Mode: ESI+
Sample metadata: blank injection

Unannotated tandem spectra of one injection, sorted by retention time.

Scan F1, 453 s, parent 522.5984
strong (>30%): 522.5977
weak (<5%): 519.2614

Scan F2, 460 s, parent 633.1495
strong (>30%): 633.1506
weak (<5%): 223.0656 225.0566 355.0586 357.0702

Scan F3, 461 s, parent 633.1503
strong (>30%): 633.1505
weak (<5%): 223.0634 225.0574 283.0516 285.0057 287.0085 299.0624 300.0623 301.0541 343.0128 355.0706 356.0680 357.0671 358.0688 359.0699 361.0326 373.1024 431.0851

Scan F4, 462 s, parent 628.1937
strong (>30%): 223.0627 285.0098 299.0630 355.0711 356.0709 357.0710
medium (5-30%): 121.0142 137.0079 153.0043 171.0145 225.0451 267.0009 281.0511 341.0205 359.0293 371.1009 391.3071 625.0360

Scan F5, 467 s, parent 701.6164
strong (>30%): 384.3258 385.3294 401.3544 665.5969
medium (5-30%): 179.0058 194.9949 213.0106 227.0282 311.2942 312.2983 355.3003 386.3342 402.3555 666.6008 667.6070 699.5916 701.6156
weak (<5%): 247.0168

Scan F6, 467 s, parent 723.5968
strong (>30%): 685.4360 686.4418 723.5991
medium (5-30%): 607.3952 663.4522
weak (<5%): 495.2628 551.3283

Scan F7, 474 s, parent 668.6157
strong (>30%): 121.0143 137.0087 153.0029 283.2647 311.2950 312.2977 391.3067 643.5847 668.6171
medium (5-30%): 171.0149 284.2677 373.2961 392.3127 497.2776 644.5869 665.5694 666.5753 666.6337

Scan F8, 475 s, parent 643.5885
strong (>30%): 121.0135 137.0087 153.0044 171.0140 391.3057 643.5894
medium (5-30%): 122.0143 123.0106 138.0097 155.0187 172.0149 311.3001 373.2974 374.2989 389.2943 392.3090 407.3008 625.5770

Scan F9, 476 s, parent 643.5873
strong (>30%): 121.0136 137.0086 153.0036 171.0135 391.3070 392.3099 643.5878
medium (5-30%): 122.0145 138.0090 139.0094 155.0186 172.0176 373.2934 374.2970 393.3106 601.4911 625.5718 641.4794

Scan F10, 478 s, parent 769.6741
strong (>30%): 229.0022 769.6727
medium (5-30%): 164.9847 179.0018 180.0018 180.9807 194.9961 197.0127 198.9913 210.9902 213.0051 214.9833 248.9847 267.0869 283.0855 435.2829 436.2802 449.2897

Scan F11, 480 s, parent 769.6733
strong (>30%): 179.0002 769.6741
medium (5-30%): 164.9877 180.9812 194.9962 197.0104 210.9929 213.0032 214.9848 229.0008 267.0943 281.1026 435.2789 767.5864
weak (<5%): 214.0063 249.0790 263.0940 449.2979

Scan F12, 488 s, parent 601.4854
strong (>30%): 179.0003 194.9974 197.0113 213.0074 229.0005 601.4841
medium (5-30%): 164.9857 180.0023 180.9826 183.0085 196.9831 198.9910 210.9907 214.9862 249.0784 267.0936 281.1029 435.2800

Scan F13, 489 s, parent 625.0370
strong (>30%): 622.0288
medium (5-30%): 540.0059 623.0318
weak (<5%): 477.9894

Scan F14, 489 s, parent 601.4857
strong (>30%): 179.0012 194.9958 197.0113 213.0061 229.0013 601.4854
medium (5-30%): 164.9859 180.9809 195.9965 196.9754 198.0139 198.9929 210.9901 214.9861 249.0767 267.0925 268.0862 281.1037

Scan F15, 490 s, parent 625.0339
strong (>30%): 622.0288
medium (5-30%): 540.0064 623.0320
weak (<5%): 477.9900 558.0170

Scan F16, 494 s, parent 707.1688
strong (>30%): 707.1673
medium (5-30%): 357.0670
weak (<5%): 149.0445 223.0644 225.0610 285.0121 299.0612 301.0619 342.0197 343.0161 355.0709 356.0728 358.0691 359.0249 360.0318 361.0254 373.0985 431.0859

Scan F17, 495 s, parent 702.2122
strong (>30%): 223.0631 299.0623 355.0709 356.0705
medium (5-30%): 224.0634 225.0448 267.0008 281.0511 285.0103 297.0816 341.0161 357.0677 359.0302 360.0288 371.1032 372.1026 429.0872 431.0868

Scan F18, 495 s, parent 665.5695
strong (>30%): 121.0139 137.0075 149.0443 153.0025 171.0152 283.2620 311.2962 341.0194 359.0301 391.3062 429.0876 495.2649 643.5883
medium (5-30%): 155.0197 225.0404 239.0955 355.0675 551.3217

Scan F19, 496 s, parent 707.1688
strong (>30%): 707.1694
medium (5-30%): 355.0700 356.0722 357.0680
weak (<5%): 223.0645 224.0649 225.0605 285.0099 286.0110 299.0632 300.0620 301.0598 341.0165 358.0653 359.0282 360.0314 361.0270 431.0864

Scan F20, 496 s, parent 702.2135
strong (>30%): 223.0638 299.0622 355.0695 356.0713 359.0277
medium (5-30%): 149.0461 224.0647 225.0443 267.0010 281.0511 285.0116 297.0828 341.0197 342.0187 357.0687 360.0298 371.1017 429.0880

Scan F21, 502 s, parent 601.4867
strong (>30%): 179.0010 194.9964 197.0116 213.0087 229.0015 601.4867
medium (5-30%): 164.9858 180.0028 180.9824 195.9967 198.0122 198.9889 210.9889 214.9889 247.0127 249.0793 267.0917 281.1069

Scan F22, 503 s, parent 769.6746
strong (>30%): 769.6727
medium (5-30%): 164.9863 179.0015 180.9808 194.9957 196.9765 197.0126 198.9927 210.9925 213.0073 214.9880 229.0026 281.1058 435.2770
weak (<5%): 180.0039 230.0031 267.0914 436.2764

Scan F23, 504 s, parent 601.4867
strong (>30%): 179.0006 194.9963 197.0107 213.0063 229.0024 601.4873
medium (5-30%): 164.9847 180.0017 180.9814 195.9980 198.9908 210.9913 214.9865 249.0793 263.0973 267.0901 281.1057 283.0853

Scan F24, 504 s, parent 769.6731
strong (>30%): 179.0020 769.6720
medium (5-30%): 164.9862 180.0019 180.9815 194.9966 196.9741 197.0115 198.9918 210.9908 213.0057 214.9849 229.0017 249.0807 267.0898 435.2795
weak (<5%): 247.0159 436.2777

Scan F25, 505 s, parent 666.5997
strong (>30%): 121.0142 137.0083 153.0028 171.0149 283.2641 311.2948 391.3049 495.2664 643.5856
medium (5-30%): 155.0197 172.0175 312.2992 373.2966 392.3079 439.2052 496.2716 551.3287 644.5843

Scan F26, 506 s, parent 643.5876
strong (>30%): 121.0132 137.0092 153.0035 171.0148 391.3059 643.5877
medium (5-30%): 122.0142 139.0041 154.0049 155.0185 283.2665 373.2945 392.3106 393.3065 407.3048 601.4785 602.4864 625.5739

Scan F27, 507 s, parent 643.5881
strong (>30%): 121.0136 137.0088 153.0035 155.0187 171.0143 391.3067 643.5876
medium (5-30%): 122.0126 138.0073 139.0075 154.0033 172.0167 373.2950 392.3077 409.3017 601.4915 625.5760 626.5842

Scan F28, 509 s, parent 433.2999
strong (>30%): 164.9853 179.0013 194.9958 197.0118 213.0062 214.9888 229.0013
medium (5-30%): 179.9999 180.9813 196.9780 198.9929 210.9906 214.0033 247.0110 249.0797 263.0964 267.0905 433.2945

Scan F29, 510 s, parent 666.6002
strong (>30%): 121.0142 137.0076 153.0029 171.0156 283.2637 311.2948 391.3047 495.2646 643.5836
medium (5-30%): 155.0190 172.0135 312.2953 373.2939 392.3062 439.2048 496.2718 607.3867 644.5893

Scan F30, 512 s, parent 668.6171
strong (>30%): 121.0137 137.0083 153.0025 171.0147 283.2646 311.2948 391.3073 392.3067 643.5845 644.5922
medium (5-30%): 155.0176 172.0138 312.2972 373.2905 626.5817 645.5854 666.6329 668.6136

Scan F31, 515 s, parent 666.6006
strong (>30%): 121.0139 137.0087 153.0038 171.0142 283.2625 311.2926 391.3068 643.5854
medium (5-30%): 138.0090 155.0188 312.3001 373.2944 392.3116 439.2015 495.2672 551.3265 625.5792 644.5898

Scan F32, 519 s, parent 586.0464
strong (>30%): 558.0146 586.0470
medium (5-30%): 393.9713 475.9921 559.0238
weak (<5%): 209.0760 413.9807 455.9686

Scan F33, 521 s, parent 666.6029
strong (>30%): 121.0139 137.0088 153.0031 171.0142 283.2626 311.2973 391.3054 495.2680 643.5923
medium (5-30%): 122.0117 155.0174 373.2928 392.3103 496.2658 551.3324 607.3943 644.5878 645.5928

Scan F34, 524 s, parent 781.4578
strong (>30%): 73.0478 129.1096 147.1205 199.1877 217.1991 555.2141 695.3505 765.4277 766.4301 767.4275
medium (5-30%): 130.1118 148.1227 165.1288 194.9941 213.0063 229.0006 696.3502 697.3469

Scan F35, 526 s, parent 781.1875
strong (>30%): 781.1865
medium (5-30%): 147.1206 355.0692 356.0717 357.0689
weak (<5%): 129.1098 223.0621 281.0522 285.0111 299.0640 301.0576 358.0707 359.0307 361.0279 371.1011 373.0976 695.3495 765.4278

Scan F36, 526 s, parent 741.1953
strong (>30%): 149.0450 281.0515 299.0621 359.0299
medium (5-30%): 147.0658 167.0554 221.0852 225.0442 239.0945 282.0523 300.0635 301.0601 341.0176 344.9773 355.0702 360.0295 415.0370 416.0345

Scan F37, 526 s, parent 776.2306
strong (>30%): 299.0624 355.0702 356.0714 371.1008
medium (5-30%): 149.0444 223.0641 266.9994 281.0509 285.0104 297.0826 300.0640 341.0183 357.0685 359.0298 360.0302 372.1009 429.0900 430.0891

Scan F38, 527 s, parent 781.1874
strong (>30%): 781.1871
medium (5-30%): 147.1202 223.0645 299.0638 355.0696 356.0713 357.0681 359.0324 765.4321
weak (<5%): 129.1092 281.0512 285.0099 300.0655 301.0587 360.0295 361.0273 371.1006 373.1016

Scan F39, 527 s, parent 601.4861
strong (>30%): 179.0015 194.9965 197.0119 213.0067 229.0021 601.4858
medium (5-30%): 164.9852 180.0020 180.9799 195.9979 196.9748 198.9905 210.9911 214.9859 249.0784 267.0893 281.1053 283.0867

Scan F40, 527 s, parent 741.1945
strong (>30%): 149.0454 281.0512 299.0621 300.0620 359.0288
medium (5-30%): 147.0651 167.0559 221.0856 225.0430 239.0953 282.0512 301.0587 341.0176 344.9772 355.0709 360.0304 361.0285 415.0389

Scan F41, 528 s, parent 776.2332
strong (>30%): 223.0640 299.0622 355.0701 356.0721 359.0292 371.1018
medium (5-30%): 225.0434 267.0016 281.0512 285.0109 300.0627 341.0186 357.0699 372.1019 415.0364 429.0893 445.1213 772.6748

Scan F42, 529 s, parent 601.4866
strong (>30%): 179.0013 194.9957 197.0119 213.0058 229.0018 601.4861
medium (5-30%): 164.9855 180.0018 180.9809 196.9770 198.0120 198.9913 210.9914 214.9883 249.0800 267.0892 281.1061 283.0854

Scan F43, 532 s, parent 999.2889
strong (>30%): 299.0603 355.0713 356.0734 371.1002 429.0880
medium (5-30%): 223.0654 281.0504 285.0079 341.0173 357.0674 359.0295 360.0310 372.1016 373.0986 430.0916 431.0875 445.1198 446.1191

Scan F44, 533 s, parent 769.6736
strong (>30%): 179.0018 769.6741
medium (5-30%): 164.9862 180.9803 194.9965 195.9942 196.9792 197.0119 198.9924 210.9903 213.0072 214.9867 229.0011 267.0910 281.1072 435.2789 436.2791
weak (<5%): 180.0016

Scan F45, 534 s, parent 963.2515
strong (>30%): 221.0850 225.0427 239.0960 281.0522 299.0615 300.0635 355.0693 356.0724 359.0276 360.0284 415.0359 429.0865
medium (5-30%): 147.0661 149.0461 167.0555 282.0508 341.0180 430.0911

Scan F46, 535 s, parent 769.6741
strong (>30%): 179.0017 769.6729
medium (5-30%): 164.9856 180.0028 180.9807 194.9965 195.9942 196.9779 197.0116 198.9909 210.9931 213.0075 214.9867 229.0017 281.1060 283.0853 435.2795
weak (<5%): 198.0097

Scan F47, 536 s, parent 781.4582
strong (>30%): 129.1100 147.1194 695.3558 765.4265 766.4304
medium (5-30%): 73.0475 130.1114 143.1241 161.1374 165.1301 199.1881 213.2034 217.1981 485.1351 555.2141 696.3516 697.3511 767.4277

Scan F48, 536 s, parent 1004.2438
strong (>30%): 355.0703 356.0719 357.0739 371.1014 1004.2451
medium (5-30%): 223.0623 225.0579 299.0588 343.0149 358.0674 359.0458 360.0234 361.0264 372.1021 373.0991 374.1035 431.0852 505.1088

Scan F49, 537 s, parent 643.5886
strong (>30%): 121.0134 137.0081 153.0032 171.0147 391.3040 601.4848
medium (5-30%): 122.0149 138.0087 139.0254 155.0202 172.0149 173.0133 194.9969 373.2968 374.3026 392.3083 602.4891 643.5917

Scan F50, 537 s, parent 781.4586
strong (>30%): 129.1095 147.1205 695.3502 765.4241 766.4256
medium (5-30%): 73.0476 105.0730 115.0929 165.1313 199.1879 217.1996 485.1349 537.2069 555.2109 696.3547 697.3540 767.4315 768.4273

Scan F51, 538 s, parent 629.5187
strong (>30%): 179.0009 194.9972 629.5173
medium (5-30%): 121.0138 137.0087 164.9868 180.9803 197.0131 198.9917 210.9926 213.0065 214.9882 229.0032 249.0786 267.0917 281.1057 355.0663 392.3096

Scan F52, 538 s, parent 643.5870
strong (>30%): 121.0143 137.0081 153.0040 171.0139 391.3060 601.4905 643.5876
medium (5-30%): 139.0228 155.0204 172.0148 179.0009 194.9972 213.0073 373.2980 392.3125 393.3032 602.4846 625.5764

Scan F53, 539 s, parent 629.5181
strong (>30%): 179.0016 194.9968 197.0123 229.0020 629.5186
medium (5-30%): 121.0137 137.0086 164.9855 180.9808 196.9827 198.9933 210.9930 213.0077 214.9860 247.0139 249.0807 267.0906 281.1075

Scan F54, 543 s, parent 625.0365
strong (>30%): 622.0287
medium (5-30%): 540.0065 623.0312

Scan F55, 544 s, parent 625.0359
strong (>30%): 622.0286
medium (5-30%): 540.0061 623.0313
weak (<5%): 477.9896

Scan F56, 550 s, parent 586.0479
strong (>30%): 558.0160 586.0470
medium (5-30%): 455.9872 475.9921 559.0233

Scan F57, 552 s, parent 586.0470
strong (>30%): 558.0168 586.0468
medium (5-30%): 393.9673 455.9879 475.9914 495.9958 559.0185
weak (<5%): 209.0843 331.9528 433.9828

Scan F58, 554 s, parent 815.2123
strong (>30%): 239.0955 299.0624 355.0707
medium (5-30%): 147.0658 149.0450 167.0571 221.0847 225.0434 281.0514 282.0514 285.0095 300.0624 341.0192 356.0712 357.0702 359.0299 415.0388 416.0380

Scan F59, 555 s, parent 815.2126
strong (>30%): 299.0624 355.0693 356.0699
medium (5-30%): 73.0478 147.0657 149.0452 167.0558 221.0849 225.0424 239.0948 266.9995 281.0510 285.0110 300.0632 341.0179 357.0664 359.0274 415.0369

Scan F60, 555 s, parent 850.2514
strong (>30%): 355.0703 356.0701 371.1011
medium (5-30%): 223.0638 266.9991 281.0521 285.0111 297.0844 299.0629 300.0630 341.0186 357.0681 359.0293 372.1044 373.0939 429.0892 430.0890 445.1205
